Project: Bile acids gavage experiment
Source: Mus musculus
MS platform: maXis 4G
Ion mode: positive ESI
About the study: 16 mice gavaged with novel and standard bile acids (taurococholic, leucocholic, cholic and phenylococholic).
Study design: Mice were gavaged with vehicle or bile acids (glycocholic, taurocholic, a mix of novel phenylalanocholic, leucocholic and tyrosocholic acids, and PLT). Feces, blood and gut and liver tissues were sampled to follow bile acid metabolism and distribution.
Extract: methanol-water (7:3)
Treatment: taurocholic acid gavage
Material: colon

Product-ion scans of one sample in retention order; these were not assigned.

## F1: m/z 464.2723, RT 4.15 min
BIG PEAKS (>40%)	187.146
MID-SIZE PEAKS (10-40%)	86.101, 104.076, 110.074, 120.088, 130.108, 133.038, 142.128, 150.064, 151.115, 156.081, 158.084, 166.086, 183.112, 185.096, 193.129, 218.103, 239.173, 313.212, 421.287, 462.285
SMALL PEAKS (<10%)	201.098

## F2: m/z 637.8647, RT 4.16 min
BIG PEAKS (>40%)	199.181, 227.175, 326.242
MID-SIZE PEAKS (10-40%)	86.101, 199.146, 228.176, 425.309
SMALL PEAKS (<10%)	136.079, 171.150, 200.184, 213.163, 229.153, 263.135, 312.224, 327.244, 362.204, 376.217, 397.317, 475.280, 489.306, 560.371, 588.373

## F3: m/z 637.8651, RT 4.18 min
BIG PEAKS (>40%)	199.181, 227.176, 326.243
MID-SIZE PEAKS (10-40%)	86.100, 199.145, 200.185, 228.179, 263.139, 425.304
SMALL PEAKS (<10%)	116.075, 136.080, 171.153, 175.118, 213.159, 235.141, 312.231, 327.248, 344.178, 362.204, 397.311, 475.281, 489.311

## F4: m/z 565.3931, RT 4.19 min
BIG PEAKS (>40%)	565.393
MID-SIZE PEAKS (10-40%)	175.119
SMALL PEAKS (<10%)	110.077, 125.103, 130.089, 156.077, 158.093, 175.092, 180.101, 184.099, 187.146, 193.110, 197.127, 229.122, 244.121, 267.114, 281.082, 306.188, 325.185, 425.651, 484.299, 532.332

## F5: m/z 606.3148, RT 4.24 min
BIG PEAKS (>40%)	206.118, 277.189, 440.254, 458.262
MID-SIZE PEAKS (10-40%)	207.122, 222.111, 278.193, 293.186, 441.250, 442.260, 459.269, 606.307
SMALL PEAKS (<10%)	155.085, 187.146, 205.134, 235.142, 236.097, 236.131, 251.125, 424.263, 425.239, 443.244

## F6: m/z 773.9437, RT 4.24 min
BIG PEAKS (>40%)	480.275
MID-SIZE PEAKS (10-40%)	462.263, 481.278, 498.285, 516.298
SMALL PEAKS (<10%)	337.255, 355.267, 463.266, 464.256, 482.279, 499.286, 517.302, 518.297

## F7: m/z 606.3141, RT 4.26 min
BIG PEAKS (>40%)	206.118, 277.190, 440.253, 458.259
MID-SIZE PEAKS (10-40%)	155.082, 156.071, 168.066, 251.136, 278.191, 293.190, 357.094, 441.249, 459.270, 606.308
SMALL PEAKS (<10%)	127.088, 200.087, 200.140, 236.121, 297.146, 303.170, 359.151, 442.270

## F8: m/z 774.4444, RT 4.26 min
BIG PEAKS (>40%)	480.278
MID-SIZE PEAKS (10-40%)	462.264, 481.281, 482.274, 498.287, 516.295
SMALL PEAKS (<10%)	126.026, 184.110, 229.157, 263.137, 301.109, 337.246, 355.261, 356.268, 395.169, 463.272, 464.266, 499.287, 500.281, 517.306, 643.283, 693.989

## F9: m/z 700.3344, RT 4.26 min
BIG PEAKS (>40%)	450.167, 451.177, 700.338
MID-SIZE PEAKS (10-40%)	180.100, 213.093, 301.156, 408.158, 452.177, 462.269, 574.232, 575.251, 576.260, 698.323
SMALL PEAKS (<10%)	131.085, 167.085, 205.116, 213.123, 230.162, 538.277, 573.250, 577.253, 578.249

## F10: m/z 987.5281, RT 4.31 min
BIG PEAKS (>40%)	472.243
MID-SIZE PEAKS (10-40%)	347.157, 468.302, 473.253, 480.274
SMALL PEAKS (<10%)	190.049, 239.124, 303.172, 358.192, 381.054, 406.293, 433.326, 462.260, 463.266, 469.305, 470.223, 471.234, 474.249, 481.282, 498.278, 516.303, 968.921

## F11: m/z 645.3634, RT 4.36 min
BIG PEAKS (>40%)	199.181, 227.173, 326.242
MID-SIZE PEAKS (10-40%)	132.104, 136.077, 150.062, 171.150, 199.144, 200.185, 228.175, 229.156, 391.176, 425.309, 475.306, 489.297, 554.259, 608.352, 645.358
SMALL PEAKS (<10%)	198.133, 259.094, 496.276, 588.389

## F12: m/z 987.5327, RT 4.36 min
BIG PEAKS (>40%)	472.248
MID-SIZE PEAKS (10-40%)	204.088, 303.170, 347.161, 462.258, 468.314, 469.306, 473.247, 474.243, 480.272, 538.279, 542.323
SMALL PEAKS (<10%)	143.108, 173.130, 209.088, 229.119, 283.242, 443.242, 499.289, 560.257, 585.342, 778.442

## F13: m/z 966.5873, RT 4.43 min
BIG PEAKS (>40%)	593.334, 594.336
MID-SIZE PEAKS (10-40%)	244.166, 357.246, 595.341, 726.415, 839.512
SMALL PEAKS (<10%)	353.229, 374.236, 386.085, 450.264, 480.265, 489.307, 508.257, 513.321, 538.272, 553.315, 591.319, 595.286, 788.832, 839.476, 966.584

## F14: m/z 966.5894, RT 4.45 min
BIG PEAKS (>40%)	593.332, 594.333
MID-SIZE PEAKS (10-40%)	244.168
SMALL PEAKS (<10%)	291.170, 353.221, 357.242, 374.247, 406.290, 450.263, 452.209, 489.301, 496.183, 513.308, 516.305, 570.327, 591.312, 592.332, 595.338, 596.332, 726.416, 839.487, 963.489

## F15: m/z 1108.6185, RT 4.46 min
BIG PEAKS (>40%)	593.331
MID-SIZE PEAKS (10-40%)	591.313, 594.337, 595.342
SMALL PEAKS (<10%)	592.316, 596.347

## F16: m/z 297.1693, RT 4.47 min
BIG PEAKS (>40%)	285.158
MID-SIZE PEAKS (10-40%)	96.084, 110.064, 120.083, 124.080, 125.083, 126.095, 136.078, 164.072, 179.096, 180.102, 211.074, 211.121, 212.131, 225.132, 269.134, 271.142, 283.146, 286.164
SMALL PEAKS (<10%)	165.074, 213.143, 272.145

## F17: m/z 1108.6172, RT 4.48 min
BIG PEAKS (>40%)	593.331
MID-SIZE PEAKS (10-40%)	591.311, 594.338, 595.342
SMALL PEAKS (<10%)	95.090, 156.087, 244.128, 267.166, 285.115, 292.121, 303.167, 349.142, 377.131, 417.201, 443.228, 469.270, 480.249, 522.284, 539.243, 592.316, 596.342, 859.350

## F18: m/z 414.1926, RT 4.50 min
BIG PEAKS (>40%)	151.078
MID-SIZE PEAKS (10-40%)	95.092, 120.089, 123.049, 191.108
SMALL PEAKS (<10%)	93.074, 97.067, 111.119, 121.103, 126.026, 133.099, 143.089, 144.085, 150.102, 152.084, 159.120, 162.057, 163.077, 175.081, 192.093, 197.131, 199.148

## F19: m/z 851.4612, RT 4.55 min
BIG PEAKS (>40%)	413.274
MID-SIZE PEAKS (10-40%)	130.067, 169.098, 177.058, 241.117, 244.122, 274.120, 282.179, 292.129, 395.274, 411.202, 414.274, 429.244, 692.380, 720.364, 808.008, 851.461
SMALL PEAKS (<10%)	187.147, 264.134, 439.193, 487.256, 561.342

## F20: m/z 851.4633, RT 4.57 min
BIG PEAKS (>40%)	413.277
MID-SIZE PEAKS (10-40%)	136.078, 169.098, 177.061, 181.061, 245.185, 277.108, 282.181, 315.171, 411.195, 414.279, 439.190, 441.212, 607.288, 720.366, 721.364, 807.994, 851.463
SMALL PEAKS (<10%)	116.075, 274.130, 283.178, 300.114

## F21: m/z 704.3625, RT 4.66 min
BIG PEAKS (>40%)	704.365
MID-SIZE PEAKS (10-40%)	180.101, 287.107, 303.171, 412.190, 454.198, 455.204, 456.206, 462.264, 507.257, 508.263, 580.287, 581.291
SMALL PEAKS (<10%)	215.142, 289.117, 331.082, 437.167, 509.270, 537.270, 578.271, 579.278, 702.352

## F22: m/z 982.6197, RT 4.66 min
BIG PEAKS (>40%)	462.266, 480.275, 498.289
MID-SIZE PEAKS (10-40%)	291.193, 337.251, 463.263, 464.289, 481.271, 499.284, 500.277, 516.297, 517.294
SMALL PEAKS (<10%)	91.058, 144.074, 163.071, 181.086, 338.255, 373.269, 465.222, 482.265, 570.204, 607.298

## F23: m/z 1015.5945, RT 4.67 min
BIG PEAKS (>40%)	462.265, 480.276, 498.289, 516.297
MID-SIZE PEAKS (10-40%)	463.272, 464.278, 481.279, 482.284, 499.288, 517.305, 538.273
SMALL PEAKS (<10%)	187.143, 207.065, 263.139, 337.251, 338.254, 462.180, 465.280, 481.234, 539.288, 554.243, 1015.602

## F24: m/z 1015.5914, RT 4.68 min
BIG PEAKS (>40%)	462.263, 480.274, 498.285, 516.291
MID-SIZE PEAKS (10-40%)	463.273, 464.277, 481.282, 482.282, 499.282, 500.295, 517.300, 538.275
SMALL PEAKS (<10%)	267.167, 337.239, 421.270, 465.290, 466.279, 484.283, 513.085, 560.266, 601.300, 1007.033

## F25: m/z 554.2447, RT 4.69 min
BIG PEAKS (>40%)	554.246
MID-SIZE PEAKS (10-40%)	148.006, 177.060, 211.142, 413.272, 502.251, 520.261, 538.279
SMALL PEAKS (<10%)	149.100, 180.104, 193.111, 211.105, 223.153, 225.158, 229.119, 238.119, 337.254, 360.243, 395.258, 414.261, 462.258, 484.235

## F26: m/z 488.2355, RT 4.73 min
BIG PEAKS (>40%)	154.090, 182.082
MID-SIZE PEAKS (10-40%)	120.082, 133.103, 135.118, 136.077, 138.057, 147.114, 149.134, 151.115, 155.090, 180.101, 187.153, 196.136, 210.074, 227.109, 249.162, 293.220, 295.164, 296.171, 447.270
SMALL PEAKS (<10%)	164.113

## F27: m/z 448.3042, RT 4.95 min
BIG PEAKS (>40%)	448.302
MID-SIZE PEAKS (10-40%)	93.075, 109.106, 177.129, 188.044, 195.126, 203.080, 213.161, 253.191, 355.261
SMALL PEAKS (<10%)	107.093, 119.088, 133.104, 140.076, 162.141, 171.116, 179.113, 193.118, 201.164, 217.108, 241.199, 386.271

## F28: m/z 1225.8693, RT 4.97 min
BIG PEAKS (>40%)	373.271, 391.282, 817.580
MID-SIZE PEAKS (10-40%)	355.260, 374.275, 392.285, 409.292, 818.583
SMALL PEAKS (<10%)	356.264, 375.278, 393.287, 410.295, 819.587

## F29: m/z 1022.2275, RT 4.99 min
BIG PEAKS (>40%)	373.272, 391.281, 817.580
MID-SIZE PEAKS (10-40%)	355.260, 374.275, 392.286, 409.292, 818.583
SMALL PEAKS (<10%)	356.265, 375.279, 393.287, 410.298, 819.591, 820.595

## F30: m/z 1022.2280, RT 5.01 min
BIG PEAKS (>40%)	373.272, 391.283
MID-SIZE PEAKS (10-40%)	355.261, 374.276, 392.286, 409.292, 817.582, 818.588
SMALL PEAKS (<10%)	356.264, 375.279, 407.278, 410.301, 819.587

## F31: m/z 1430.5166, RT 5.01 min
BIG PEAKS (>40%)	817.579, 818.587
MID-SIZE PEAKS (10-40%)	819.588, 1225.868
SMALL PEAKS (<10%)	205.076, 373.261, 374.280, 389.316, 391.258, 391.292, 395.292, 409.292, 426.339, 611.332, 773.334, 815.560, 818.521, 820.599, 840.577, 1226.869, 1227.873, 1373.064

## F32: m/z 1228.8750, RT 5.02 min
BIG PEAKS (>40%)	373.272
MID-SIZE PEAKS (10-40%)	355.262, 374.276, 391.282, 392.287, 409.294, 817.579, 818.585
SMALL PEAKS (<10%)	356.266, 375.282, 393.291, 410.295, 412.303, 819.589

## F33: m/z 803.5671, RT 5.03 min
BIG PEAKS (>40%)	341.245, 359.258
MID-SIZE PEAKS (10-40%)	342.250, 355.265, 360.259, 373.272, 377.274, 395.289
SMALL PEAKS (<10%)	159.117, 199.150, 277.214, 295.222, 311.204, 323.231, 337.252, 343.247, 356.262, 374.290, 378.275, 394.230, 395.236, 396.288

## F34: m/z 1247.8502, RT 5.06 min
BIG PEAKS (>40%)	431.274
MID-SIZE PEAKS (10-40%)	373.272, 429.257, 432.277, 837.542, 838.545, 839.565, 840.572
SMALL PEAKS (<10%)	355.267, 374.276, 391.284, 392.280, 424.302, 426.318, 427.318, 430.263, 433.282, 447.267, 448.278, 817.589, 818.590, 841.585

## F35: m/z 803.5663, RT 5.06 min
BIG PEAKS (>40%)	341.248, 359.259, 395.291
MID-SIZE PEAKS (10-40%)	295.226, 342.252, 355.261, 377.194, 377.277, 381.312, 393.218, 395.235, 396.240, 399.181
SMALL PEAKS (<10%)	216.090, 343.260, 359.181, 361.271, 363.302, 373.274, 374.273, 393.275, 399.324

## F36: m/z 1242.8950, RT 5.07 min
BIG PEAKS (>40%)	424.304, 815.567, 830.578, 831.580, 832.590, 837.548
MID-SIZE PEAKS (10-40%)	373.271, 425.306, 426.317, 813.549, 814.557, 816.566, 817.580, 833.592, 835.537, 836.534, 838.550, 839.563
SMALL PEAKS (<10%)	427.326, 429.260, 431.268, 818.589

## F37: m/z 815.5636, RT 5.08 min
BIG PEAKS (>40%)	353.245, 355.260, 373.271
MID-SIZE PEAKS (10-40%)	271.168, 335.235, 337.250, 354.249, 356.265, 371.255, 374.274, 389.266
SMALL PEAKS (<10%)	159.118, 245.153, 317.225, 336.239, 338.253, 357.269, 372.258, 375.278, 390.269, 391.280

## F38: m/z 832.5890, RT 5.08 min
BIG PEAKS (>40%)	353.245, 371.256, 389.266, 424.303
MID-SIZE PEAKS (10-40%)	335.236, 354.249, 355.260, 372.258, 373.270, 390.270, 407.277, 425.306, 429.258
SMALL PEAKS (<10%)	271.168, 336.238, 337.248, 356.261, 374.274, 391.279, 408.281, 426.312, 447.268

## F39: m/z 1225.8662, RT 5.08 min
BIG PEAKS (>40%)	373.271
MID-SIZE PEAKS (10-40%)	353.246, 355.261, 374.275, 389.267, 390.269, 391.280, 407.278, 813.551, 814.554, 815.562, 816.566
SMALL PEAKS (<10%)	335.237, 354.250, 356.262, 371.257, 372.260, 375.276, 392.285, 408.280, 817.578, 818.589

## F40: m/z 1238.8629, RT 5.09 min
BIG PEAKS (>40%)	424.304
MID-SIZE PEAKS (10-40%)	389.267, 407.277, 425.308, 813.549, 814.555, 830.575, 831.583
SMALL PEAKS (<10%)	353.247, 371.260, 373.269, 390.272, 408.281, 426.313, 429.259, 815.563, 816.573, 832.581, 835.532

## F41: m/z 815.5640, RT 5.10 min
BIG PEAKS (>40%)	353.245, 355.260, 371.257, 373.272, 389.267
MID-SIZE PEAKS (10-40%)	335.235, 337.250, 354.249, 356.264, 372.259, 374.276, 390.272, 391.281, 407.277
SMALL PEAKS (<10%)	159.121, 245.154, 271.170, 317.230, 336.241, 357.270, 379.287, 408.278

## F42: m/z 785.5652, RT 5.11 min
BIG PEAKS (>40%)	361.283, 379.293
MID-SIZE PEAKS (10-40%)	380.296
SMALL PEAKS (<10%)	344.256, 362.286, 381.302

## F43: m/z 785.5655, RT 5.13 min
BIG PEAKS (>40%)	379.295
MID-SIZE PEAKS (10-40%)	361.283, 362.284, 380.299
SMALL PEAKS (<10%)	177.058, 184.079, 344.264, 365.315, 375.217, 381.301

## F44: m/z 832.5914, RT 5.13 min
BIG PEAKS (>40%)	353.243, 355.261, 373.271, 389.267, 391.281
MID-SIZE PEAKS (10-40%)	354.247, 356.265, 371.258, 374.276, 390.272, 392.286, 407.277, 424.306, 426.318
SMALL PEAKS (<10%)	335.234, 337.248, 372.261, 408.281, 425.302, 427.324, 429.260, 431.278

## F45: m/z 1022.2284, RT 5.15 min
BIG PEAKS (>40%)	373.272, 391.282, 817.581, 818.585
MID-SIZE PEAKS (10-40%)	374.275, 392.286, 819.585
SMALL PEAKS (<10%)	355.261, 356.265, 375.279, 393.288, 820.591

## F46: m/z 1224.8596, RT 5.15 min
BIG PEAKS (>40%)	817.581, 818.584
MID-SIZE PEAKS (10-40%)	373.272, 391.282, 819.588
SMALL PEAKS (<10%)	374.275, 392.286, 815.567, 820.591

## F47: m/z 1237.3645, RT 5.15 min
BIG PEAKS (>40%)	391.284, 426.320, 817.581, 818.586, 839.566
MID-SIZE PEAKS (10-40%)	373.272, 392.286, 427.319, 431.274, 819.590, 840.567
SMALL PEAKS (<10%)	355.260, 374.274, 424.302, 428.327, 432.280, 799.575, 800.569, 815.570, 834.611, 835.581, 841.572

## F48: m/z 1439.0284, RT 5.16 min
BIG PEAKS (>40%)	426.319, 817.580, 818.585
MID-SIZE PEAKS (10-40%)	819.582, 834.612, 839.564, 840.567
SMALL PEAKS (<10%)	373.270, 391.281, 392.285, 427.267, 427.323, 431.273, 820.605, 835.609, 836.632, 841.561, 1225.871, 1226.872

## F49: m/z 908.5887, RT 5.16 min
BIG PEAKS (>40%)	464.280
MID-SIZE PEAKS (10-40%)	465.287, 482.289, 500.300, 501.303
SMALL PEAKS (<10%)	339.271, 373.272, 379.296, 425.338, 466.284, 470.258, 480.273, 483.292, 484.297, 498.286, 499.294, 502.299, 504.299

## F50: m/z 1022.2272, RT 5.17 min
BIG PEAKS (>40%)	373.271, 391.282, 817.582
MID-SIZE PEAKS (10-40%)	374.274, 392.285, 818.584, 819.587
SMALL PEAKS (<10%)	355.261, 356.264, 375.280, 393.289, 799.567, 820.591

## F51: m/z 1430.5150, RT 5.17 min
BIG PEAKS (>40%)	817.581, 818.584
MID-SIZE PEAKS (10-40%)	819.587
SMALL PEAKS (<10%)	373.274, 391.281, 392.288, 820.595, 1225.885

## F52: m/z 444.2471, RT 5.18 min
BIG PEAKS (>40%)	138.094
MID-SIZE PEAKS (10-40%)	122.062, 140.111, 207.149, 251.173
SMALL PEAKS (<10%)	94.068, 120.084, 121.066, 122.100, 124.077, 125.098, 139.095, 148.082, 170.112, 179.158, 192.111, 208.145, 228.042, 235.141, 252.185, 253.188, 317.180

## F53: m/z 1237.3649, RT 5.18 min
BIG PEAKS (>40%)	391.285, 426.318, 817.576, 818.584, 839.562
MID-SIZE PEAKS (10-40%)	373.275, 374.278, 392.288, 427.317, 431.280, 819.583, 840.570
SMALL PEAKS (<10%)	355.264, 424.304, 428.323, 430.221, 432.287, 818.508, 820.587, 834.624, 841.561, 841.602

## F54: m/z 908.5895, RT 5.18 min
BIG PEAKS (>40%)	464.282
MID-SIZE PEAKS (10-40%)	465.284, 482.290, 500.300
SMALL PEAKS (<10%)	339.264, 373.272, 466.283, 467.282, 483.294, 501.306, 502.314

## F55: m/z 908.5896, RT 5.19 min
BIG PEAKS (>40%)	464.281
MID-SIZE PEAKS (10-40%)	465.284, 482.291, 500.302
SMALL PEAKS (<10%)	339.264, 466.281, 483.295, 484.289, 501.304, 502.305

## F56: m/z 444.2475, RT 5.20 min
BIG PEAKS (>40%)	138.093
MID-SIZE PEAKS (10-40%)	122.063, 207.147, 251.179, 279.172
SMALL PEAKS (<10%)	80.052, 95.078, 95.088, 96.049, 139.097, 140.110, 149.135, 161.096, 165.093, 165.126, 170.105, 177.054, 181.129, 218.195, 228.048, 237.159, 252.177

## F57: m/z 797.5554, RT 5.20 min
BIG PEAKS (>40%)	353.243, 371.256
MID-SIZE PEAKS (10-40%)	355.257, 372.264, 373.271, 389.263
SMALL PEAKS (<10%)	135.116, 155.110, 195.138, 245.150, 285.184, 295.217, 335.238, 337.249, 343.200, 347.142, 354.251, 356.270, 387.201, 391.214, 391.278, 392.181

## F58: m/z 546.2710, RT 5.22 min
BIG PEAKS (>40%)	305.209, 466.315
MID-SIZE PEAKS (10-40%)	85.033, 109.106, 123.046, 147.042, 277.220, 306.210, 407.241, 444.184, 467.313, 544.264
SMALL PEAKS (<10%)	139.044, 145.104, 149.060, 175.150, 227.152, 233.143, 278.216, 293.204, 329.203, 510.317

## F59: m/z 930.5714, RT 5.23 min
BIG PEAKS (>40%)	522.282
MID-SIZE PEAKS (10-40%)	501.313, 504.274, 505.275, 523.283, 524.286
SMALL PEAKS (<10%)	132.103, 229.084, 296.223, 353.257, 372.270, 373.280, 391.282, 409.311, 431.283, 464.282, 465.274, 466.279, 482.283, 485.323, 500.289, 520.268

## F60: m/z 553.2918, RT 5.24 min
BIG PEAKS (>40%)	144.104, 553.295
MID-SIZE PEAKS (10-40%)	85.032, 91.060, 95.091, 117.072, 119.089, 120.086, 122.029, 123.119, 130.089, 145.105, 146.028, 159.120, 187.152, 201.168, 241.194, 274.111, 331.185, 392.275, 424.243, 502.297
